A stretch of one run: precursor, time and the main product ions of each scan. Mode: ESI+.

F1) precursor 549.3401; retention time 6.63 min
#M/Z	Intensity
133.085	5.1
546.329	5.2
549.341	100.0

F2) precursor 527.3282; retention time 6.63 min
#M/Z	Intensity
133.086	4.4
527.328	100.0

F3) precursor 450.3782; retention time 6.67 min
#M/Z	Intensity
212.238	100.0
213.240	12.7
450.377	54.2

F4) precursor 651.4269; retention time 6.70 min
#M/Z	Intensity
133.090	5.8
649.378	6.1
651.428	100.0

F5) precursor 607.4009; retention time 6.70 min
#M/Z	Intensity
604.436	5.0
607.400	100.0

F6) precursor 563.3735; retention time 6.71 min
#M/Z	Intensity
133.086	6.7
227.128	4.9
563.374	100.0

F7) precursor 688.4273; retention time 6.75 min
#M/Z	Intensity
133.085	6.4
187.109	6.2
686.404	5.4
688.425	100.0

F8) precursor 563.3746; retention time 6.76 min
#M/Z	Intensity
109.075	6.1
133.087	9.6
539.997	5.5
563.376	100.0

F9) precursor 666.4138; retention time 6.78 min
#M/Z	Intensity
133.084	7.6
177.112	4.5
663.066	4.5
663.415	4.0
666.417	100.0

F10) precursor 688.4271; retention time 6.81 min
#M/Z	Intensity
133.084	6.0
686.442	5.8
688.430	100.0

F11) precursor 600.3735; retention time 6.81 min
#M/Z	Intensity
598.370	5.4
598.702	11.5
600.376	100.0

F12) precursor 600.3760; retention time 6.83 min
#M/Z	Intensity
257.133	6.9
597.349	5.2
598.402	6.0
598.718	5.2
600.375	100.0

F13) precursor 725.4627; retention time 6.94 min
#M/Z	Intensity
147.106	2.8
191.126	2.2
723.451	4.5
725.464	100.0

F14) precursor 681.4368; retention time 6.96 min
#M/Z	Intensity
177.116	3.5
679.444	5.8
679.739	3.4
681.436	100.0

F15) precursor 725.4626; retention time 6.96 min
#M/Z	Intensity
158.093	3.3
437.189	8.0
723.441	7.7
725.465	100.0

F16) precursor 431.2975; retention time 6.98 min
#M/Z	Intensity
98.975	1.9
118.086	5.6
119.087	7.8
121.042	2.7
135.079	3.5
146.118	7.4
201.012	1.9
298.311	2.5
326.338	11.4
327.345	2.6
417.272	3.0
431.298	100.0

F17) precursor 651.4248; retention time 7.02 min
#M/Z	Intensity
133.088	2.0
268.260	1.4
409.276	1.5
648.422	1.8
649.372	2.4
651.425	100.0

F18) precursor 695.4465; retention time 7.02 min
#M/Z	Intensity
133.085	1.5
268.263	4.3
393.304	2.2
409.280	1.8
693.446	1.6
695.450	100.0

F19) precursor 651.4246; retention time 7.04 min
#M/Z	Intensity
133.088	6.7
147.104	3.1
393.311	2.8
403.224	2.8
648.419	2.6
649.413	3.7
651.423	100.0

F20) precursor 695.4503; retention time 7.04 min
#M/Z	Intensity
133.088	4.2
180.101	3.7
693.417	6.2
695.449	100.0

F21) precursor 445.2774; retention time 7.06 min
#M/Z	Intensity
323.260	3.5
339.306	3.7
387.269	13.3
415.211	5.8
443.234	4.8
445.277	100.0

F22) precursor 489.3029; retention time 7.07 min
#M/Z	Intensity
431.298	13.6
432.304	5.9
489.302	100.0

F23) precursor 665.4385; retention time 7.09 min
#M/Z	Intensity
177.112	4.4
662.434	5.4
663.353	8.3
665.436	100.0

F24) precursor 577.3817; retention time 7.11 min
#M/Z	Intensity
133.089	8.3
191.130	5.3
311.122	10.7
574.390	5.2
575.380	7.3
577.390	100.0

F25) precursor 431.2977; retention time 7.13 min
#M/Z	Intensity
136.923	11.3
154.933	8.7
156.931	2.9
172.944	7.6
305.111	3.5
306.116	2.9
323.122	6.9
341.129	8.2
343.120	3.3
431.298	100.0

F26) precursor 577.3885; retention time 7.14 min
#M/Z	Intensity
133.087	4.0
311.126	12.7
577.390	100.0

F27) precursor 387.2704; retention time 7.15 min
#M/Z	Intensity
136.923	43.0
138.919	7.5
154.932	21.7
172.943	11.5
190.953	6.1
192.878	8.4
272.830	5.3
290.848	9.9
305.112	10.0
323.123	10.7
326.868	6.7
341.129	17.0
342.132	8.4
344.875	8.7
387.271	100.0

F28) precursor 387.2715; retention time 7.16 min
#M/Z	Intensity
136.923	18.3
154.932	13.0
172.943	6.4
192.881	5.9
228.901	3.7
272.838	3.4
284.293	4.2
305.110	5.9
308.859	11.3
323.120	6.7
341.130	6.3
359.143	4.7
387.272	100.0

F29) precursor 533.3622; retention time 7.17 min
#M/Z	Intensity
530.366	9.7
531.365	4.8
533.366	100.0

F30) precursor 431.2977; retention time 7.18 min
#M/Z	Intensity
136.922	12.8
154.933	10.0
172.944	3.4
305.104	5.6
323.123	4.9
341.127	3.7
342.138	4.3
359.141	4.6
431.297	100.0

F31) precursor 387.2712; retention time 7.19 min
#M/Z	Intensity
136.922	40.6
154.933	19.8
172.944	10.8
272.836	5.4
284.296	19.1
305.109	6.0
324.122	4.5
341.127	10.4
344.884	4.8
387.272	100.0

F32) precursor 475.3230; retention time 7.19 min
#M/Z	Intensity
372.343	4.7
375.192	5.5
473.282	6.1
473.802	6.5
475.324	100.0

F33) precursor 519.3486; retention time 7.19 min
#M/Z	Intensity
133.087	5.7
177.115	5.6
184.078	7.4
306.280	6.7
517.312	14.3
517.821	4.9
519.349	100.0

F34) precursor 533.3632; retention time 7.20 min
#M/Z	Intensity
530.358	7.9
531.369	13.0
533.365	100.0

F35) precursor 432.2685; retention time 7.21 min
#M/Z	Intensity
136.923	10.5
154.934	7.1
177.108	6.4
305.111	9.5
323.120	6.6
328.316	18.1
341.133	7.4
372.345	7.5
429.757	8.5
430.259	9.0
430.756	7.0
432.272	100.0

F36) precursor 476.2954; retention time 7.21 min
#M/Z	Intensity
133.086	4.1
177.110	4.3
372.344	7.6
473.797	5.1
473.938	4.5
474.278	5.6
476.294	100.0

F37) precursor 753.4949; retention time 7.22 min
#M/Z	Intensity
177.114	1.6
607.376	1.6
751.478	2.7
753.495	100.0

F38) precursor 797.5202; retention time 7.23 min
#M/Z	Intensity
797.519	100.0

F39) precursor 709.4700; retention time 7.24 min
#M/Z	Intensity
133.085	1.3
688.905	0.8
706.467	1.0
707.394	0.8
709.470	100.0

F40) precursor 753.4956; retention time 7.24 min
#M/Z	Intensity
751.401	2.1
751.478	3.9
753.495	100.0

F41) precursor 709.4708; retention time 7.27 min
#M/Z	Intensity
147.102	2.6
707.435	3.2
709.471	100.0

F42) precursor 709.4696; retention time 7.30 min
#M/Z	Intensity
706.437	2.4
709.469	100.0

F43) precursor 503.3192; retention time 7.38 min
#M/Z	Intensity
445.309	13.8
503.318	100.0

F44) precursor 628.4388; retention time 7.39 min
#M/Z	Intensity
626.413	5.1
628.437	100.0

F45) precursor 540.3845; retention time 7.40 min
#M/Z	Intensity
147.108	4.5
217.107	5.9
451.490	4.6
505.320	5.1
540.385	100.0

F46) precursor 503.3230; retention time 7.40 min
#M/Z	Intensity
133.087	11.0
177.116	9.9
331.174	12.9
375.195	11.3
445.312	9.0
446.318	10.8
503.320	100.0

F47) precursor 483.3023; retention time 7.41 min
#M/Z	Intensity
375.195	7.6
480.298	13.4
480.794	10.9
483.300	100.0

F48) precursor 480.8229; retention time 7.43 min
#M/Z	Intensity
240.269	100.0
241.271	20.5
284.298	22.9
375.199	26.0
405.155	15.6
478.407	90.2

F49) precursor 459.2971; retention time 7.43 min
#M/Z	Intensity
177.110	15.2
331.179	14.5
355.128	15.0
459.292	100.0

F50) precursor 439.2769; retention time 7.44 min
#M/Z	Intensity
373.132	7.1
436.271	6.5
436.770	5.0
437.268	8.3
439.276	100.0

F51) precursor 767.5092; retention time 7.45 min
#M/Z	Intensity
147.101	3.4
765.419	5.4
767.509	100.0

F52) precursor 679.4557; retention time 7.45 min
#M/Z	Intensity
679.459	100.0

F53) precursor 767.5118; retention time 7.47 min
#M/Z	Intensity
766.415	1.9
767.513	100.0

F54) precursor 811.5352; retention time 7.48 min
#M/Z	Intensity
133.087	5.3
811.535	100.0

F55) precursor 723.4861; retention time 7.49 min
#M/Z	Intensity
721.382	1.2
721.487	1.8
723.484	100.0

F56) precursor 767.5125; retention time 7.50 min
#M/Z	Intensity
765.410	2.9
767.511	100.0

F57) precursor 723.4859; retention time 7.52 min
#M/Z	Intensity
177.110	1.3
721.466	1.6
723.486	100.0

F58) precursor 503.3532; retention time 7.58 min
#M/Z	Intensity
445.314	6.8
501.327	4.2
503.354	100.0

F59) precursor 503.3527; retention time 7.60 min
#M/Z	Intensity
389.209	2.9
445.315	4.7
500.342	2.6
503.354	100.0

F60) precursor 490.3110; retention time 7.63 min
#M/Z	Intensity
221.137	8.2
423.145	10.2
444.157	11.4
446.150	11.4
487.301	14.0
487.818	8.8
490.314	100.0

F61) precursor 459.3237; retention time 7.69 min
#M/Z	Intensity
354.372	14.0
355.378	6.0
389.218	7.4
401.287	18.0
402.293	6.3
459.325	100.0

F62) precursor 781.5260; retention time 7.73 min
#M/Z	Intensity
779.435	4.6
781.526	100.0

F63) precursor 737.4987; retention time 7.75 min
#M/Z	Intensity
734.443	2.4
737.500	100.0

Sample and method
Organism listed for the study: Homo sapiens
Acquired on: maXis
This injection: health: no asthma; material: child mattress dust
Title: Mattress Dust
Tags: asthma
